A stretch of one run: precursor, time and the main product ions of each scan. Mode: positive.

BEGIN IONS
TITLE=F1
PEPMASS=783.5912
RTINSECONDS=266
126.021 46
184.073 336
337.252 67
355.263 75
393.299 70
413.266 47
462.266 260
480.278 934
498.288 453
756.553 659
766.564 316
774.556 999
END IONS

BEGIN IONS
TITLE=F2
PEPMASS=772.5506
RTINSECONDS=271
184.073 154
303.304 60
321.316 108
338.341 394
435.344 23
675.674 49
772.548 999
END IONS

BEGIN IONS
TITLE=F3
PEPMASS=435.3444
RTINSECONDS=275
125.060 59
147.116 36
153.053 134
221.152 43
239.128 40
249.148 39
267.159 66
281.174 48
291.197 54
295.191 77
309.205 108
323.223 92
333.247 39
337.233 54
340.350 135
351.253 94
365.266 98
375.329 57
379.285 56
411.381 175
417.156 40
417.335 123
418.163 888
418.197 39
435.347 999
END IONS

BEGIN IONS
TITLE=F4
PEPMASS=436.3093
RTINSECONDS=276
71.087 35
149.023 760
153.054 35
167.033 155
279.160 111
295.190 30
376.288 49
391.285 502
392.283 71
394.300 592
412.309 60
418.161 258
419.166 134
436.311 999
END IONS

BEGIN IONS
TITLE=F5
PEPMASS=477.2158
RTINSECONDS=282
215.144 55
223.052 82
271.206 82
279.114 124
305.034 64
335.178 241
361.097 199
417.159 999
END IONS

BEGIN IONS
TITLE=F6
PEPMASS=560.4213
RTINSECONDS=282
88.114 74
215.144 143
223.051 140
241.060 44
271.206 165
279.115 244
287.025 40
305.034 183
335.176 385
361.097 332
417.159 999
435.175 44
477.214 57
560.421 123
END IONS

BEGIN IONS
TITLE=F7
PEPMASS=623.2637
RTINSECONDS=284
223.051 134
224.055 115
225.056 49
271.204 63
272.208 85
273.211 54
279.113 99
280.117 124
281.120 73
335.177 69
336.180 124
337.182 91
435.159 44
453.121 55
454.125 179
455.128 216
509.184 79
510.188 520
511.191 999
566.250 197
567.254 773
END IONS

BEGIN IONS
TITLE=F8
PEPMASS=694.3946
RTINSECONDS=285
74.097 100
579.534 170
621.307 67
623.310 70
659.264 999
694.398 810
END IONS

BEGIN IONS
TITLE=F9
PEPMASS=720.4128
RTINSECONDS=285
100.112 74
184.073 14
509.178 16
579.533 110
621.309 128
659.263 111
694.398 291
694.552 28
720.412 999
END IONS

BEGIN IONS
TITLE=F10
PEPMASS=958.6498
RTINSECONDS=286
509.183 82
565.247 85
621.310 999
722.427 214
958.643 351
END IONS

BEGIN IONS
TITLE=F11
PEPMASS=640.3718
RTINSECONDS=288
455.130 46
510.190 121
511.193 224
566.253 56
567.256 215
622.314 61
623.317 999
END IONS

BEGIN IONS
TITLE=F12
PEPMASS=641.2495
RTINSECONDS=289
455.129 42
510.189 48
511.191 144
512.195 125
567.255 71
568.257 118
623.316 149
624.321 999
END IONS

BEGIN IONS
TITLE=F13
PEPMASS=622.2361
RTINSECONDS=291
223.052 165
224.055 89
271.206 71
272.209 101
279.114 138
280.118 104
335.178 105
336.181 133
434.158 49
453.123 151
454.127 243
509.186 342
510.190 999
565.249 112
566.253 727
END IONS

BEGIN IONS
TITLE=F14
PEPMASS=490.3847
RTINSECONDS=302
100.112 122
149.029 70
478.301 105
478.392 999
478.444 147
490.382 170
END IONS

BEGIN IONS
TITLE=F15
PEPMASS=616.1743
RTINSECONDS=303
184.073 192
557.164 99
590.456 31
591.485 36
608.465 660
616.176 999
END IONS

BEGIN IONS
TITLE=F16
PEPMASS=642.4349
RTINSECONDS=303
557.164 223
608.467 137
616.177 999
616.467 51
625.410 220
642.428 77
END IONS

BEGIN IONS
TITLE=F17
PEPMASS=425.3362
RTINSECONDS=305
284.295 161
354.373 999
425.339 140
END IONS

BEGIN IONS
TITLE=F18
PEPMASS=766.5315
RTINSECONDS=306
184.072 224
308.295 136
413.267 101
679.366 102
717.556 999
766.536 213
END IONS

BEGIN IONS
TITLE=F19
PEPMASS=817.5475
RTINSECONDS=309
163.112 40
184.074 818
219.174 71
576.272 61
632.333 99
675.544 999
688.397 265
744.458 94
800.522 43
END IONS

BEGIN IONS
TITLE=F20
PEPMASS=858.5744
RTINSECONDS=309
59.062 66
604.339 71
673.518 75
675.544 81
688.392 52
763.484 79
817.557 177
822.504 999
822.559 351
858.574 895
END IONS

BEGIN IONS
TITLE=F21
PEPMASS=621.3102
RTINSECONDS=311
174.147 67
223.052 53
325.309 191
453.121 58
458.419 999
509.183 188
565.245 113
604.497 48
621.311 724
END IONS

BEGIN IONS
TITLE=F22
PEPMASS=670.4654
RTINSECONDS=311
119.085 99
223.051 59
239.235 49
279.115 41
325.310 54
385.292 108
385.306 41
453.121 125
458.420 262
501.359 124
509.183 256
519.369 176
519.390 44
565.246 131
604.488 64
621.308 999
621.348 166
621.490 50
653.402 71
653.451 288
670.470 249
END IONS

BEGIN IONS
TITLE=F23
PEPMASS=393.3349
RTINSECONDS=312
71.086 38
114.137 38
149.022 570
150.025 560
151.026 360
168.035 174
169.037 131
239.155 34
280.162 96
348.327 51
353.217 41
353.361 746
353.389 31
357.265 31
393.331 999
END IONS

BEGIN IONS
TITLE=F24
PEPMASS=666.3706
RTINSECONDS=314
184.073 147
590.455 91
608.464 999
621.309 295
666.368 397
END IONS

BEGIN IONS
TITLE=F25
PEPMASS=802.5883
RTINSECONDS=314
184.072 712
509.184 53
590.453 48
608.463 428
621.309 465
666.366 497
666.514 46
784.584 999
END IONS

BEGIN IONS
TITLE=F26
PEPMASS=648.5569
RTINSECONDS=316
184.074 103
337.255 47
355.264 330
373.273 390
391.284 513
571.370 219
616.468 111
630.445 406
634.480 999
648.562 120
END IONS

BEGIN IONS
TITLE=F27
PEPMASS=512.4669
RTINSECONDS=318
149.023 999
167.033 72
279.158 56
391.285 173
495.394 43
512.465 406
END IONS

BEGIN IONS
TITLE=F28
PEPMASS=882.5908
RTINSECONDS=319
184.073 42
575.507 101
800.541 58
822.514 56
824.579 155
852.556 158
858.573 999
882.592 959
END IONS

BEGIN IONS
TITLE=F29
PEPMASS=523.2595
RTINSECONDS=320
107.051 115
131.086 89
141.072 39
144.057 50
159.020 75
159.081 572
184.073 41
215.083 122
253.122 52
383.331 797
521.589 53
523.259 999
END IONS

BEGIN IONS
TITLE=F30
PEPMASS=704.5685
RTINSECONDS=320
184.072 262
185.076 110
186.077 79
187.081 19
339.291 29
523.263 25
625.518 268
704.568 999
END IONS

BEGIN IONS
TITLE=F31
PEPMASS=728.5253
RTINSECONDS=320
184.073 405
185.077 107
186.078 71
625.519 126
704.567 999
728.523 658
END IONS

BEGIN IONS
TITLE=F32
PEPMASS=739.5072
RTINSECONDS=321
162.956 18
184.072 49
503.293 17
556.451 27
625.519 14
680.440 162
704.567 152
728.521 256
739.511 999
END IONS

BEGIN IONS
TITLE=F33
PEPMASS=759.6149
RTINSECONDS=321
184.073 413
701.559 999
END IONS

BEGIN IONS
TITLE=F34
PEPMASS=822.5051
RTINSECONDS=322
184.073 91
564.342 11
586.326 13
639.492 27
701.554 27
724.552 12
763.485 58
782.569 257
804.553 21
822.505 999
END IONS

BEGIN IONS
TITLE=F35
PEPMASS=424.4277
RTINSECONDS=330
59.062 603
239.146 47
239.162 109
371.229 136
371.320 175
388.209 80
388.354 999
407.336 82
END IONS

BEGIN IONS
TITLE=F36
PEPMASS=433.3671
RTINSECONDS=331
127.075 115
149.096 62
163.112 84
165.091 379
177.091 70
191.106 90
205.121 75
289.289 66
307.299 154
429.372 999
433.367 700
END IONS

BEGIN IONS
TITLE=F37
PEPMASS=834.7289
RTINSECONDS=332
184.073 229
469.365 128
754.538 999
END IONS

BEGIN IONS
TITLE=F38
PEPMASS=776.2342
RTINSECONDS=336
184.073 349
355.070 55
371.101 61
571.472 45
593.454 491
717.448 490
730.538 999
776.232 158
END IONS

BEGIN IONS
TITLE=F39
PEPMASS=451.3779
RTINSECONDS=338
149.023 999
167.033 75
279.159 65
391.286 146
409.333 71
451.378 155
END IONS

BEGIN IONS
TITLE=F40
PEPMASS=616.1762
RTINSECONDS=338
191.082 8
194.095 12
233.150 18
321.234 11
391.291 29
409.332 69
451.374 79
451.384 13
451.395 19
478.385 150
482.141 13
498.155 26
557.162 119
557.195 28
616.174 999
END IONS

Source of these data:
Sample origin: Mus musculus
Sample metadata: material: plasma; treatment: maternal Mediterranean high-fat diet, no BPA; time: 10 months
Data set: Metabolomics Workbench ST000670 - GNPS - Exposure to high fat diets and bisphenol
